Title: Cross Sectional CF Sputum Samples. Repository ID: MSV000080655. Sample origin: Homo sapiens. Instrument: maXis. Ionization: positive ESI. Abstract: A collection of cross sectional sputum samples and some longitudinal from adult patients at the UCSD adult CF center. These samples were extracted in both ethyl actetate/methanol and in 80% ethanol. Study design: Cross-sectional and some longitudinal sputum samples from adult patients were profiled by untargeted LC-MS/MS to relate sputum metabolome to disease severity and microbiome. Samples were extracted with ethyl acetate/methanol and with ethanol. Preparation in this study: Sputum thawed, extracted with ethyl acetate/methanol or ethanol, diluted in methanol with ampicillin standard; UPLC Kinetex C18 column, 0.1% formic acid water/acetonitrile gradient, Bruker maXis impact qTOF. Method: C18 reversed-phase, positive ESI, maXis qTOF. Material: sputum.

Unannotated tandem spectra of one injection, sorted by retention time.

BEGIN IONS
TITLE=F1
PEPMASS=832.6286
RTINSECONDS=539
86.1001 124
117.0890 133
133.0833 158
135.1188 116
146.9829 353
175.1475 101
183.9718 116
184.0719 999
185.0816 102
187.1427 114
194.1608 129
197.2224 124
207.9935 253
265.2468 104
343.2249 102
353.2217 102
362.2814 156
468.2262 101
645.4965 220
646.4818 175
647.5093 155
651.5304 243
652.5228 133
652.6077 107
653.5526 133
710.5231 106
712.5263 112
767.5623 112
768.5886 158
770.5851 119
771.4935 161
774.5477 118
775.5385 112
781.0258 106
829.5359 119
830.5511 153
END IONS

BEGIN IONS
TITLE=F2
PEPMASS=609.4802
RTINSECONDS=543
86.0958 105
87.0706 117
104.1084 335
138.0484 95
138.0647 86
146.9834 183
147.1218 100
164.9994 78
166.1325 91
176.8115 81
177.1104 100
184.0716 215
191.1204 112
227.1806 103
263.2596 114
281.3046 77
286.1363 78
295.2531 78
298.7956 80
327.1185 81
327.2247 990
327.2731 103
328.2332 250
328.2736 81
342.1762 85
345.2372 148
425.1292 92
529.4541 95
544.9809 86
552.3517 212
553.3641 999
553.4570 81
554.3110 85
554.3646 174
555.3646 78
595.5679 85
END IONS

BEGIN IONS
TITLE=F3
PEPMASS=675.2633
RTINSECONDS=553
87.0985 88
95.0801 95
104.1112 119
113.8530 76
114.9266 113
117.0654 93
120.9033 69
143.0077 94
147.9815 93
158.0847 79
173.1095 85
184.0726 999
184.8940 65
185.0747 76
186.0838 109
205.1026 97
206.8914 81
221.1155 69
244.8455 90
327.2445 87
374.2114 75
374.9578 73
407.1397 378
408.1432 109
408.2297 73
422.2122 82
485.0826 71
485.1176 72
498.9541 75
627.2997 79
655.2805 134
655.4968 79
656.2800 66
656.5245 68
669.9166 68
675.2648 273
END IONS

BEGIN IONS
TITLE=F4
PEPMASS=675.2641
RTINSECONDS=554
98.9765 64
104.1203 100
123.0747 61
124.9963 52
132.8341 50
135.9845 59
184.0725 999
185.0762 126
185.1358 90
191.1891 75
205.1196 64
206.1372 57
249.1526 50
263.2048 59
265.0107 82
265.9403 73
267.2776 52
286.0893 60
337.2849 54
361.1339 51
381.2892 58
407.1397 69
407.3304 65
408.1426 76
423.3442 69
447.2400 54
449.2258 61
480.6704 67
495.3018 66
508.0982 53
534.5895 52
557.3809 79
589.5725 78
598.2441 57
655.2856 60
675.2654 311
END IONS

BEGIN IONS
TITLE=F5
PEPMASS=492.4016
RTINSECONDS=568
78.9396 169
89.0555 193
116.0632 239
120.0829 371
145.1012 193
150.9367 153
162.9961 135
166.0481 169
184.0772 257
184.8926 150
199.0807 205
200.8629 153
206.0774 138
222.1455 156
240.2703 199
241.2677 147
253.2707 279
263.9570 175
270.3120 193
275.2300 239
298.2580 178
299.2737 144
307.1135 224
308.1246 178
320.1063 159
337.0953 138
388.3214 205
398.3140 150
399.8469 193
423.2014 144
435.2126 138
436.3596 141
437.2113 141
457.1566 144
475.4001 150
492.4032 999
END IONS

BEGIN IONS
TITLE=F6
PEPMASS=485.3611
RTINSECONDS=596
67.0799 93
116.0533 233
129.0535 86
130.0582 91
143.0704 94
148.0467 91
151.0098 82
172.0817 157
176.0352 82
184.8885 150
185.9074 103
214.9951 103
215.1001 82
223.0735 98
226.2497 98
240.1176 89
258.2776 86
263.0808 145
269.3027 86
280.3086 86
309.2628 175
326.2855 296
326.3423 108
327.2899 96
327.3450 119
341.2832 101
354.2836 87
375.2123 82
432.2826 91
464.5129 89
465.5331 84
468.3467 84
482.5327 117
483.3690 187
483.5343 165
485.3597 999
END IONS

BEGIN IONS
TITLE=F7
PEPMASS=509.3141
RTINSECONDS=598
95.0841 217
104.1022 217
127.0764 157
139.0793 197
162.9124 197
168.0316 250
172.0781 161
173.9895 209
175.9511 246
184.8873 234
192.0038 145
196.8712 197
196.9102 222
197.9884 217
210.1899 209
216.9499 161
217.0758 274
226.9471 189
244.8385 197
256.3074 185
268.2635 181
269.3031 169
284.2903 205
291.2231 217
322.1690 282
340.7734 149
347.3293 157
357.3477 173
365.1421 157
368.3895 161
382.3229 173
466.1813 177
493.5679 161
506.7420 181
507.5030 149
509.3142 999
END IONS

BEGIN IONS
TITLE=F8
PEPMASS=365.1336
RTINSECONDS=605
84.9413 736
85.0421 791
96.9460 458
140.0807 930
149.0740 611
173.0963 597
195.9626 902
216.1304 999
233.0273 860
240.1329 638
241.1475 319
249.1179 513
261.2635 708
265.2242 513
282.1320 860
283.3353 791
312.1992 777
325.1726 819
329.6688 389
338.1577 597
END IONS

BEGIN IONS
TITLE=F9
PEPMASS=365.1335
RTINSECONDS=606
119.0917 907
124.0869 722
161.0983 999
182.8925 661
184.8886 953
224.0161 768
241.2220 599
277.1429 446
321.1530 415
351.2003 461
352.2927 738
END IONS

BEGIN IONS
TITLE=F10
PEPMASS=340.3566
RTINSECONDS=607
88.0780 290
100.0018 99
150.0711 103
156.1066 141
170.0891 110
185.1335 110
189.1226 112
229.1418 145
242.8551 108
271.1266 97
282.1664 119
284.1195 132
284.3024 141
285.2967 112
297.1422 64
297.1662 147
340.3592 999
END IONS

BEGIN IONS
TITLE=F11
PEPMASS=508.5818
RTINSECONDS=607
84.9892 113
90.9793 89
120.9800 87
121.1025 97
123.0771 121
126.0701 146
134.0284 105
135.0105 127
149.0210 119
151.0321 95
168.0420 91
184.0801 158
190.0176 103
198.8846 164
200.8603 123
203.0270 93
213.1226 95
215.1530 103
216.9178 105
242.8538 136
254.2488 117
256.2873 180
287.9960 113
291.1962 87
298.8821 91
312.8536 148
339.7909 103
345.2136 101
347.1776 91
365.1309 89
383.3733 91
387.2246 97
406.1244 87
420.6946 91
492.5481 97
508.5768 999
END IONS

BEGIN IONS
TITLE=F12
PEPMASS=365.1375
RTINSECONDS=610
135.0058 580
162.9986 677
173.0730 854
179.0869 741
184.8915 999
213.1137 677
240.1240 693
251.1020 628
253.1473 902
281.1449 677
295.2261 838
323.1544 741
330.0158 644
361.2323 451
END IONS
